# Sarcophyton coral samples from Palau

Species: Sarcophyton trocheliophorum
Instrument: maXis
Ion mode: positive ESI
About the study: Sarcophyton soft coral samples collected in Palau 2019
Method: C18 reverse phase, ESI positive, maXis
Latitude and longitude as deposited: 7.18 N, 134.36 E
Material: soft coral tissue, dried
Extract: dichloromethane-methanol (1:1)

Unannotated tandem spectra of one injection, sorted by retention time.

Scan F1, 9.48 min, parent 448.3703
#	Peak m/z	Abundance
1	71.049	47
2	136.095	47
3	137.032	92
4	139.050	109
5	149.107	69
6	184.048	59
7	448.372	999

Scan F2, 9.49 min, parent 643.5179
#	Peak m/z	Abundance
1	95.052	42
2	256.246	41
3	262.237	695
4	263.240	165
5	264.251	68
6	280.249	281
7	281.251	53
8	334.301	61
9	500.479	999
10	501.482	408
11	502.489	109
12	518.490	931
13	519.493	382
14	520.500	125
15	625.506	43
16	640.446	90
17	640.947	58
18	641.443	129

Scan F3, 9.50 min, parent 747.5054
#	Peak m/z	Abundance
1	184.051	699
2	185.055	54
3	353.294	25
4	377.223	24
5	428.367	43
6	493.273	62
7	494.277	22
8	495.290	89
9	496.291	31
10	497.303	39
11	603.533	28
12	744.452	26
13	744.591	55
14	745.504	50
15	745.595	47
16	747.506	999

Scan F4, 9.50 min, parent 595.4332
#	Peak m/z	Abundance
1	121.071	36
2	159.093	30
3	161.070	20
4	204.119	25
5	295.189	50
6	319.214	20
7	323.186	20
8	337.167	65
9	339.182	364
10	340.185	69
11	341.197	392
12	342.200	78
13	343.215	169
14	344.217	29
15	592.453	20
16	592.678	25
17	593.417	202
18	595.433	999

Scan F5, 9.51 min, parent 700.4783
#	Peak m/z	Abundance
1	246.135	29
2	256.117	31
3	274.126	42
4	302.125	39
5	320.139	61
6	383.206	31
7	528.321	47
8	588.350	58
9	637.442	44
10	638.459	28
11	639.455	37
12	640.457	189
13	641.462	85
14	697.468	93
15	698.472	66
16	698.546	58
17	698.596	29
18	700.478	999

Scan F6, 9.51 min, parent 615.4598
#	Peak m/z	Abundance
1	84.992	53
2	177.142	61
3	297.191	59
4	299.188	39
5	327.181	32
6	357.191	143
7	359.211	211
8	390.178	45
9	502.309	215
10	503.311	67
11	517.353	71
12	553.424	42
13	555.435	45
14	612.438	142
15	612.521	370
16	613.446	483
17	613.525	200
18	615.456	999

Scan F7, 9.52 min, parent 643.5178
#	Peak m/z	Abundance
1	95.052	48
2	119.055	51
3	262.237	717
4	263.240	149
5	264.254	71
6	280.250	279
7	334.300	51
8	416.253	58
9	500.480	999
10	501.482	359
11	502.490	116
12	518.490	932
13	519.493	343
14	520.501	113
15	581.451	51
16	583.466	56
17	640.458	51
18	641.465	109

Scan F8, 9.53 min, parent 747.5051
#	Peak m/z	Abundance
1	184.051	185
2	185.056	14
3	239.217	7
4	313.262	28
5	353.293	10
6	428.365	12
7	491.258	53
8	492.262	17
9	493.273	12
10	495.289	22
11	497.304	131
12	498.309	36
13	499.310	7
14	744.513	7
15	744.585	19
16	745.515	11
17	745.582	15
18	747.504	999

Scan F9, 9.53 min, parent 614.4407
#	Peak m/z	Abundance
1	93.036	21
2	195.152	22
3	297.190	47
4	355.178	68
5	356.180	20
6	357.195	162
7	359.210	70
8	360.221	20
9	390.183	53
10	502.311	215
11	503.316	74
12	553.417	23
13	555.437	48
14	595.448	23
15	611.440	134
16	612.435	108
17	612.518	260
18	614.441	999

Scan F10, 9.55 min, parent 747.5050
#	Peak m/z	Abundance
1	127.009	6
2	184.051	93
3	185.020	8
4	239.221	8
5	243.067	6
6	313.262	23
7	314.266	6
8	428.368	6
9	491.258	76
10	492.258	20
11	493.263	7
12	497.305	168
13	498.309	51
14	499.313	9
15	744.580	6
16	745.502	6
17	745.591	8
18	747.505	999

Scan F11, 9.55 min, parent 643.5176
#	Peak m/z	Abundance
1	109.069	46
2	245.209	51
3	262.238	719
4	263.241	130
5	264.252	51
6	280.249	280
7	281.253	55
8	343.213	74
9	416.251	71
10	500.479	972
11	501.482	408
12	502.491	138
13	518.490	999
14	519.494	398
15	520.502	138
16	581.451	50
17	640.454	53
18	641.463	138

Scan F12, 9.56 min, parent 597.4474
#	Peak m/z	Abundance
1	323.186	16
2	339.182	149
3	340.184	42
4	341.198	213
5	342.201	40
6	343.215	96
7	344.219	19
8	345.230	17
9	579.435	21
10	594.425	70
11	595.432	507
12	597.448	999

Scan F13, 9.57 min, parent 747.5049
#	Peak m/z	Abundance
1	127.008	9
2	184.051	220
3	185.054	14
4	239.220	14
5	313.261	30
6	353.296	7
7	428.367	13
8	475.320	11
9	491.257	90
10	492.264	26
11	497.305	175
12	498.307	52
13	603.531	9
14	744.521	10
15	744.586	16
16	745.515	13
17	745.586	14
18	747.505	999

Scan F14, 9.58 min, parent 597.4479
#	Peak m/z	Abundance
1	323.187	19
2	339.182	192
3	340.184	39
4	341.198	205
5	342.200	60
6	343.214	98
7	344.218	17
8	594.418	54
9	594.545	22
10	595.432	554
11	597.448	999

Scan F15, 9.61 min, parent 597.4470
#	Peak m/z	Abundance
1	157.076	21
2	171.093	22
3	325.204	41
4	339.181	178
5	340.186	37
6	341.199	183
7	342.201	66
8	343.215	147
9	344.216	42
10	539.404	22
11	594.420	98
12	594.546	29
13	595.433	678
14	595.545	40
15	597.448	999

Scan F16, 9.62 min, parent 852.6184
#	Peak m/z	Abundance
1	85.066	81
2	141.137	68
3	184.051	259
4	546.183	132
5	547.185	84
6	576.196	107
7	632.538	67
8	665.583	159
9	666.595	63
10	667.603	999
11	668.606	511
12	669.612	126
13	687.481	105
14	849.578	96
15	849.717	98
16	850.614	83
17	850.714	75
18	852.615	78

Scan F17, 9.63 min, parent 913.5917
#	Peak m/z	Abundance
1	371.246	17
2	445.285	16
3	657.347	27
4	659.364	65
5	660.374	20
6	671.312	15
7	683.521	100
8	684.526	132
9	685.531	55
10	747.508	17
11	909.550	23
12	910.545	42
13	910.615	21
14	910.715	21
15	911.548	34
16	911.605	31
17	911.722	31
18	913.592	999

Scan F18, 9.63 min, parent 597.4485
#	Peak m/z	Abundance
1	119.055	22
2	121.072	23
3	147.093	28
4	159.096	22
5	283.154	22
6	327.218	20
7	339.182	147
8	340.187	52
9	341.197	232
10	342.198	27
11	343.211	168
12	344.217	40
13	539.404	24
14	579.434	36
15	594.419	127
16	594.547	41
17	595.431	583
18	597.448	999

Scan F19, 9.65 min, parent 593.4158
#	Peak m/z	Abundance
1	95.052	53
2	109.071	60
3	119.055	56
4	145.074	81
5	149.069	67
6	167.048	62
7	225.145	60
8	243.158	54
9	310.297	61
10	337.166	169
11	338.169	88
12	339.182	730
13	340.187	224
14	341.198	339
15	590.441	120
16	591.434	173
17	591.497	171
18	593.418	999

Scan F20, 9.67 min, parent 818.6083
#	Peak m/z	Abundance
1	104.074	217
2	132.074	103
3	146.957	87
4	184.051	473
5	224.181	43
6	499.339	53
7	613.553	78
8	635.538	135
9	636.539	69
10	759.531	428
11	760.537	231
12	761.540	53
13	798.592	298
14	799.597	138
15	800.612	42
16	815.569	840
17	816.594	999
18	818.607	461

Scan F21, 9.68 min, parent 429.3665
#	Peak m/z	Abundance
1	109.069	43
2	135.052	43
3	137.068	51
4	139.048	45
5	149.069	131
6	163.087	163
7	165.067	999
8	166.071	105
9	175.088	63
10	177.068	192
11	187.090	42
12	191.084	181
13	201.107	65
14	205.102	158
15	215.124	39
16	219.120	70
17	427.296	34
18	429.365	124

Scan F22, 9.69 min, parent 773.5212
#	Peak m/z	Abundance
1	184.051	122
2	223.045	21
3	284.996	19
4	299.048	19
5	313.261	25
6	341.006	11
7	355.061	69
8	356.060	13
9	359.020	19
10	371.088	20
11	429.085	15
12	497.305	146
13	498.307	45
14	517.275	51
15	518.280	22
16	770.554	11
17	771.542	14
18	773.522	999

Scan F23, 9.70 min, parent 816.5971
#	Peak m/z	Abundance
1	104.075	111
2	132.073	119
3	146.955	104
4	184.051	398
5	527.357	61
6	587.449	45
7	613.551	68
8	635.536	151
9	683.531	49
10	759.532	421
11	760.541	133
12	798.592	309
13	799.600	133
14	800.602	63
15	813.551	187
16	813.634	44
17	814.580	190
18	816.588	999

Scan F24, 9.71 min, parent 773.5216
#	Peak m/z	Abundance
1	161.108	24
2	184.050	491
3	239.223	19
4	284.994	19
5	299.051	39
6	313.261	41
7	355.061	77
8	356.061	19
9	359.017	24
10	371.092	27
11	497.302	164
12	498.310	64
13	517.276	97
14	518.276	18
15	770.539	43
16	770.591	33
17	771.538	69
18	773.522	999

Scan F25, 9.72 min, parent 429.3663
#	Peak m/z	Abundance
1	109.068	82
2	149.069	151
3	151.051	89
4	163.090	262
5	165.067	999
6	166.069	71
7	175.089	157
8	177.066	278
9	184.053	163
10	190.108	71
11	201.115	68
12	205.102	144
13	219.115	102
14	226.934	74
15	367.182	133
16	427.199	127
17	427.302	138
18	429.364	182

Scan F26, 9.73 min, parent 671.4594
#	Peak m/z	Abundance
1	352.250	45
2	353.201	46
3	371.246	55
4	375.169	174
5	387.205	57
6	388.198	51
7	416.253	207
8	417.254	47
9	543.492	43
10	561.498	44
11	609.454	62
12	611.442	42
13	613.438	44
14	668.523	76
15	668.588	124
16	669.466	417
17	669.575	71
18	671.462	999

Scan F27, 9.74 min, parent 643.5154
#	Peak m/z	Abundance
1	262.237	394
2	263.242	82
3	264.252	192
4	280.249	211
5	385.226	327
6	386.230	78
7	500.479	626
8	501.482	230
9	502.493	321
10	503.497	75
11	518.490	510
12	519.492	201
13	520.503	246
14	521.509	77
15	581.452	82
16	583.467	86
17	640.462	76
18	641.475	999

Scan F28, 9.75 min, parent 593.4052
#	Peak m/z	Abundance
1	177.106	36
2	223.077	51
3	237.056	108
4	237.091	395
5	238.095	60
6	291.145	55
7	325.199	70
8	337.153	282
9	338.159	83
10	339.181	206
11	341.196	166
12	379.274	61
13	479.331	136
14	480.337	58
15	590.425	59
16	591.428	71
17	591.491	74
18	593.406	999

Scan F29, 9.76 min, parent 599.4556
#	Peak m/z	Abundance
1	323.185	58
2	325.203	184
3	326.207	52
4	340.185	70
5	341.198	357
6	342.201	65
7	343.176	514
8	343.213	241
9	344.180	117
10	344.215	62
11	345.188	45
12	345.228	53
13	497.394	60
14	529.417	42
15	579.433	53
16	596.435	274
17	597.447	999
18	599.461	799

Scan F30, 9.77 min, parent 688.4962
#	Peak m/z	Abundance
1	349.261	37
2	368.247	160
3	369.249	64
4	432.247	999
5	433.250	250
6	434.245	57
7	685.505	134
8	686.011	35
9	686.468	60
10	686.518	62
11	688.491	90

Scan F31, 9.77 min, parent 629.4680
#	Peak m/z	Abundance
1	311.208	55
2	325.199	38
3	341.198	158
4	342.211	38
5	343.215	56
6	357.194	182
7	358.195	58
8	371.211	229
9	372.215	63
10	373.225	664
11	374.228	146
12	375.229	49
13	569.458	46
14	626.441	116
15	626.533	228
16	627.451	639
17	627.538	157
18	629.472	999

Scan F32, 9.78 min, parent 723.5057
#	Peak m/z	Abundance
1	104.075	296
2	132.072	128
3	133.073	91
4	184.051	120
5	221.062	74
6	339.180	57
7	391.249	136
8	432.213	62
9	465.324	154
10	467.256	55
11	469.275	92
12	497.306	73
13	521.395	73
14	720.541	999
15	721.417	70
16	721.497	619
17	721.541	713
18	723.503	900

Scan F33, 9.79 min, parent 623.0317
#	Peak m/z	Abundance
1	289.931	78
2	290.913	52
3	291.926	48
4	331.942	96
5	351.950	79
6	373.954	52
7	393.963	207
8	413.970	149
9	415.966	154
10	455.982	204
11	457.978	52
12	475.990	214
13	477.985	377
14	540.004	985
15	541.008	99
16	558.015	323
17	621.451	128
18	623.031	999

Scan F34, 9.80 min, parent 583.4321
#	Peak m/z	Abundance
1	121.072	14
2	133.073	16
3	325.201	105
4	326.207	30
5	327.181	414
6	328.186	96
7	329.195	26
8	580.443	54
9	581.451	151
10	583.432	999

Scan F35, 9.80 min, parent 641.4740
#	Peak m/z	Abundance
1	262.237	250
2	280.251	122
3	323.187	114
4	325.201	176
5	355.177	103
6	383.214	152
7	385.226	277
8	500.478	432
9	502.496	157
10	518.491	390
11	520.504	159
12	579.437	253
13	581.454	282
14	583.471	142
15	638.453	195
16	638.533	138
17	639.460	612
18	641.473	999

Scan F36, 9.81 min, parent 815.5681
#	Peak m/z	Abundance
1	104.075	84
2	146.955	68
3	184.051	150
4	293.156	25
5	323.101	60
6	613.549	25
7	635.538	70
8	756.538	24
9	757.542	24
10	759.530	231
11	760.527	61
12	798.600	119
13	799.616	35
14	812.528	31
15	812.617	24
16	813.555	250
17	813.664	46
18	815.569	999

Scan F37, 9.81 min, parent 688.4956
#	Peak m/z	Abundance
1	184.051	42
2	323.284	52
3	324.282	46
4	349.263	43
5	368.249	247
6	369.247	49
7	371.211	46
8	385.228	67
9	430.224	51
10	432.246	999
11	433.252	363
12	625.466	78
13	627.456	64
14	685.498	438
15	686.005	103
16	686.471	175
17	686.509	255
18	688.500	413

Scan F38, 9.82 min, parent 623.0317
#	Peak m/z	Abundance
1	125.963	39
2	289.929	62
3	331.943	106
4	351.950	81
5	353.945	50
6	393.965	209
7	395.960	40
8	413.971	146
9	415.966	107
10	455.983	151
11	457.975	39
12	475.988	194
13	477.984	362
14	540.003	886
15	541.006	98
16	558.015	307
17	621.448	66
18	623.032	999

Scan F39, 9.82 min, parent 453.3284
#	Peak m/z	Abundance
1	187.014	999
2	188.018	112
3	205.026	52
4	453.328	123

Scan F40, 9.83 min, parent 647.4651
#	Peak m/z	Abundance
1	264.253	338
2	280.249	107
3	286.129	94
4	313.200	122
5	327.217	102
6	343.213	999
7	344.217	175
8	349.263	118
9	501.484	154
10	502.493	448
11	503.499	226
12	519.492	175
13	520.506	516
14	521.511	91
15	584.471	87
16	644.486	133
17	645.460	293
18	647.463	233

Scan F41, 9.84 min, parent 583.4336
#	Peak m/z	Abundance
1	95.053	40
2	109.071	61
3	133.072	72
4	141.046	38
5	145.075	43
6	169.076	47
7	197.109	50
8	325.201	586
9	326.203	173
10	327.184	185
11	327.218	160
12	328.184	41
13	328.217	40
14	329.199	57
15	580.439	191
16	580.488	45
17	580.639	51
18	581.452	999

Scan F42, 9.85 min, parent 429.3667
#	Peak m/z	Abundance
1	137.068	47
2	139.049	32
3	149.070	131
4	159.093	40
5	163.087	200
6	165.067	999
7	166.070	108
8	167.047	39
9	173.110	45
10	175.088	78
11	177.068	185
12	177.104	44
13	191.084	203
14	205.102	190
15	219.119	80
16	233.135	47
17	427.295	34
18	429.366	138

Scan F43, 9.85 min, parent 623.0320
#	Peak m/z	Abundance
1	269.922	40
2	289.928	51
3	331.942	93
4	351.949	69
5	353.946	44
6	393.963	172
7	413.971	120
8	415.966	127
9	455.982	153
10	457.978	54
11	475.991	170
12	477.985	315
13	540.003	771
14	541.007	84
15	558.014	246
16	621.449	48
17	623.032	999

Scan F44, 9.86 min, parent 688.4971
#	Peak m/z	Abundance
1	368.246	226
2	369.251	53
3	432.248	999
4	433.251	280
5	434.247	48
6	685.506	128
7	686.010	70
8	686.510	54
9	688.493	240

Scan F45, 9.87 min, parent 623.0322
#	Peak m/z	Abundance
1	289.929	46
2	331.943	105
3	333.938	49
4	351.953	76
5	393.962	217
6	395.958	54
7	413.969	116
8	415.964	123
9	455.982	175
10	457.976	61
11	475.991	189
12	477.984	320
13	478.980	48
14	540.004	935
15	541.004	84
16	558.014	316
17	621.452	52
18	623.032	999

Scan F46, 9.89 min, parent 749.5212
#	Peak m/z	Abundance
1	184.051	36
2	185.057	7
3	239.219	13
4	313.262	26
5	314.265	8
6	325.203	7
7	493.272	59
8	494.272	16
9	497.304	158
10	498.307	39
11	499.311	9
12	581.453	10
13	688.516	16
14	689.512	11
15	731.516	7
16	746.591	34
17	747.551	26
18	749.521	999

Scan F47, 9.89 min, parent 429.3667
#	Peak m/z	Abundance
1	119.056	41
2	139.047	47
3	149.069	193
4	163.086	189
5	165.066	999
6	166.069	102
7	173.106	45
8	175.088	66
9	177.070	138
10	177.104	51
11	187.091	53
12	189.104	61
13	191.085	200
14	205.101	207
15	219.118	91
16	233.137	50
17	427.298	114
18	429.366	146

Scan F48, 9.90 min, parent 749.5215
#	Peak m/z	Abundance
1	104.072	9
2	184.050	47
3	239.223	8
4	309.227	10
5	313.261	19
6	428.364	8
7	493.274	61
8	494.277	25
9	497.305	174
10	498.308	30
11	499.312	11
12	581.454	10
13	666.529	7
14	688.512	20
15	689.522	13
16	746.591	34
17	747.560	20
18	749.521	999

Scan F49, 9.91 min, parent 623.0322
#	Peak m/z	Abundance
1	289.928	53
2	311.935	39
3	331.943	89
4	351.951	55
5	353.946	40
6	393.962	187
7	395.959	39
8	413.970	102
9	415.966	120
10	455.982	165
11	457.978	43
12	475.990	202
13	477.985	320
14	540.003	871
15	541.007	92
16	558.014	276
17	623.033	999

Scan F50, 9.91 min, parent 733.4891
#	Peak m/z	Abundance
1	182.034	25
2	217.069	27
3	233.064	44
4	235.078	28
5	239.071	32
6	279.073	161
7	297.084	49
8	361.261	40
9	383.356	28
10	428.366	44
11	561.340	81
12	618.402	29
13	621.361	44
14	673.465	115
15	674.474	63
16	730.526	214
17	731.524	140
18	733.488	999

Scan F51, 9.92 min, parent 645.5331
#	Peak m/z	Abundance
1	126.002	57
2	262.236	431
3	264.253	450
4	265.256	89
5	280.249	252
6	339.182	841
7	340.185	198
8	500.479	519
9	501.484	172
10	502.495	503
11	503.499	193
12	518.490	523
13	519.492	125
14	520.505	545
15	521.509	249
16	583.469	96
17	642.478	79
18	643.456	999

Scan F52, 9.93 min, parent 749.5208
#	Peak m/z	Abundance
1	184.052	10
2	239.220	7
3	313.261	22
4	314.265	6
5	475.322	8
6	493.274	67
7	494.277	21
8	497.305	172
9	498.309	49
10	499.308	9
11	746.571	6
12	747.539	6
13	749.521	999

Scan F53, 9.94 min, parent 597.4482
#	Peak m/z	Abundance
1	339.183	80
2	340.186	13
3	341.198	137
4	342.201	43
5	343.212	38
6	344.215	10
7	345.228	13
8	483.377	47
9	484.382	11
10	535.443	22
11	536.452	11
12	553.424	10
13	579.443	17
14	594.425	13
15	594.548	28
16	595.431	212
17	595.549	15
18	597.448	999

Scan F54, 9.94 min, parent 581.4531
#	Peak m/z	Abundance
1	133.073	51
2	135.090	46
3	145.074	44
4	161.107	49
5	175.126	34
6	275.188	33
7	282.266	66
8	307.184	55
9	323.186	171
10	324.190	49
11	325.203	883
12	326.205	232
13	327.219	391
14	328.223	123
15	329.202	59
16	578.430	104
17	579.436	482
18	581.452	999

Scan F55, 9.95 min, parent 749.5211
#	Peak m/z	Abundance
1	239.219	9
2	313.261	20
3	314.265	6
4	475.322	8
5	493.273	77
6	494.277	21
7	497.304	174
8	498.309	50
9	499.311	9
10	746.559	6
11	749.521	999

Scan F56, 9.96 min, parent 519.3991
#	Peak m/z	Abundance
1	91.019	9
2	95.051	15
3	107.054	13
4	149.105	8
5	237.129	101
6	238.132	13
7	256.247	8
8	262.239	10
9	265.249	9
10	280.250	12
11	365.156	9
12	477.351	24
13	500.475	11
14	516.365	13
15	516.411	10
16	517.341	13
17	517.388	20
18	519.397	999

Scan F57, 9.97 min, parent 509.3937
#	Peak m/z	Abundance
1	84.994	8
2	121.073	6
3	184.865	7
4	235.188	9
5	256.246	27
6	256.285	6
7	274.253	6
8	283.248	40
9	284.246	8
10	289.167	10
11	339.175	11
12	354.204	6
13	506.301	7
14	507.321	9
15	507.477	6
16	509.394	999

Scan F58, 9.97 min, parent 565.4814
#	Peak m/z	Abundance
1	95.052	53
2	109.070	93
3	121.070	59
4	135.088	61
5	217.175	85
6	257.231	79
7	282.268	134
8	309.170	60
9	309.228	203
10	310.296	94
11	311.185	211
12	311.297	58
13	313.261	999
14	314.262	245
15	327.327	56
16	547.468	84
17	563.379	76
18	563.450	78

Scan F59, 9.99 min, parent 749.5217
#	Peak m/z	Abundance
1	184.050	86
2	309.232	15
3	313.260	20
4	325.197	15
5	339.278	15
6	474.185	19
7	493.273	76
8	494.282	22
9	497.306	197
10	498.309	38
11	581.448	19
12	582.461	23
13	583.438	15
14	612.491	33
15	746.556	62
16	747.505	45
17	747.560	59
18	749.521	999

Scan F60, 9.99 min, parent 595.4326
#	Peak m/z	Abundance
1	121.072	13
2	283.152	13
3	299.186	12
4	325.204	19
5	337.170	17
6	339.181	105
7	340.184	30
8	341.199	69
9	342.202	13
10	343.216	33
11	577.427	13
12	592.420	15
13	592.534	12
14	592.681	15
15	593.412	56
16	593.448	41
17	593.682	13
18	595.433	999

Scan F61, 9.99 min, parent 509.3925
#	Peak m/z	Abundance
1	83.051	22
2	107.052	18
3	137.105	22
4	217.178	22
5	251.179	21
6	256.250	158
7	274.258	34
8	283.247	68
9	284.250	22
10	339.181	24
11	356.375	38
12	506.425	36
13	507.383	20
14	507.470	20
15	509.392	999

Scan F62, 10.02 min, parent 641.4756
#	Peak m/z	Abundance
1	262.238	168
2	264.253	155
3	325.202	108
4	382.202	114
5	383.210	302
6	385.226	185
7	500.477	286
8	502.495	229
9	518.488	254
10	520.503	206
11	579.441	97
12	581.451	269
13	582.460	112
14	583.466	105
15	638.456	148
16	638.535	100
17	639.459	523
18	641.476	999

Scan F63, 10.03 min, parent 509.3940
#	Peak m/z	Abundance
1	121.071	19
2	135.087	18
3	145.080	16
4	179.083	15
5	226.160	28
6	235.194	40
7	256.249	75
8	257.250	16
9	283.252	106
10	311.283	27
11	356.379	35
12	506.446	25
13	507.243	18
14	509.393	999

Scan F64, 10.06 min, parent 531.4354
#	Peak m/z	Abundance
1	95.051	7
2	119.054	7
3	121.071	11
4	147.089	6
5	149.069	7
6	149.108	14
7	151.085	5
8	159.093	8
9	203.154	9
10	273.168	6
11	405.332	14
12	407.306	31
13	408.309	11
14	485.348	5
15	528.413	40
16	529.415	59
17	531.436	999

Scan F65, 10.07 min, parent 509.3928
#	Peak m/z	Abundance
1	129.026	16
2	191.157	11
3	217.172	16
4	250.170	15
5	251.183	12
6	256.247	38
7	257.249	22
8	268.216	14
9	282.267	13
10	283.252	63
11	341.200	21
12	356.382	14
13	425.819	12
14	507.324	27
15	509.393	999

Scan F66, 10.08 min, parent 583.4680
#	Peak m/z	Abundance
1	107.054	87
2	121.070	35
3	147.091	38
4	159.092	36
5	267.193	45
6	295.190	37
7	324.192	56
8	325.202	508
9	326.205	195
10	327.183	43
11	327.218	346
12	328.223	93
13	329.236	76
14	558.018	36
15	580.439	200
16	580.634	37
17	581.452	747
18	583.469	999

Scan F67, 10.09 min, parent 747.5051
#	Peak m/z	Abundance
1	184.051	151
2	205.065	35
3	223.079	35
4	233.063	95
5	251.075	256
6	252.080	35
7	269.087	265
8	270.089	34
9	308.137	55
10	572.394	39
11	575.354	80
12	635.372	34
13	684.518	65
14	687.482	179
15	688.486	73
16	744.542	434
17	745.544	281
18	747.504	999

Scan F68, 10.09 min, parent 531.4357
#	Peak m/z	Abundance
1	90.943	15
2	95.053	12
3	107.054	10
4	135.087	21
5	139.045	11
6	147.089	18
7	173.110	24
8	201.106	9
9	273.169	27
10	291.183	14
11	389.293	23
12	390.296	13
13	403.310	20
14	407.302	27
15	527.406	11
16	528.412	104
17	529.421	122
18	531.436	999

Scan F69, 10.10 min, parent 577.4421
#	Peak m/z	Abundance
1	107.054	10
2	119.054	11
3	121.071	10
4	133.072	12
5	161.071	12
6	175.089	11
7	237.129	9
8	295.175	90
9	296.176	12
10	301.201	11
11	323.186	63
12	324.190	12
13	325.201	66
14	327.216	9
15	535.396	17
16	575.418	20
17	575.459	37
18	577.442	999

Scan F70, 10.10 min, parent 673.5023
#	Peak m/z	Abundance
1	210.165	63
2	303.219	56
3	304.220	49
4	317.235	88
5	355.208	146
6	357.229	909
7	358.235	209
8	415.243	60
9	416.252	87
10	611.460	168
11	612.463	86
12	612.496	63
13	613.480	999
14	614.485	390
15	615.488	111
16	670.493	110
17	671.491	278
18	673.503	665

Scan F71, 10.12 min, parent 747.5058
#	Peak m/z	Abundance
1	184.051	102
2	233.063	72
3	251.075	257
4	252.079	46
5	269.087	250
6	270.090	38
7	308.136	40
8	572.388	37
9	575.356	76
10	632.417	38
11	635.374	42
12	684.519	71
13	685.526	36
14	687.484	167
15	688.486	79
16	744.542	571
17	745.548	343
18	747.505	999

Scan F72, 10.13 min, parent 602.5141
#	Peak m/z	Abundance
1	107.052	52
2	133.074	57
3	147.090	120
4	159.091	47
5	161.106	87
6	171.094	49
7	255.157	48
8	267.194	52
9	315.182	118
10	343.214	319
11	344.214	95
12	345.229	82
13	347.212	201
14	348.214	47
15	531.436	70
16	539.444	47
17	599.463	999
18	600.466	686

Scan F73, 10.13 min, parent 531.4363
#	Peak m/z	Abundance
1	121.070	13
2	273.172	13
3	389.293	16
4	391.310	13
5	513.370	15
6	528.403	49
7	528.438	32
8	529.235	11
9	529.421	328
10	531.436	999

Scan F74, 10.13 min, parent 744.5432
#	Peak m/z	Abundance
1	184.051	159
2	205.065	34
3	233.063	41
4	251.074	322
5	252.078	55
6	269.086	142
7	308.137	80
8	572.394	53
9	573.392	31
10	575.359	34
11	576.491	43
12	632.412	59
13	684.523	107
14	685.525	49
15	687.482	89
16	741.585	38
17	742.527	160
18	744.541	999
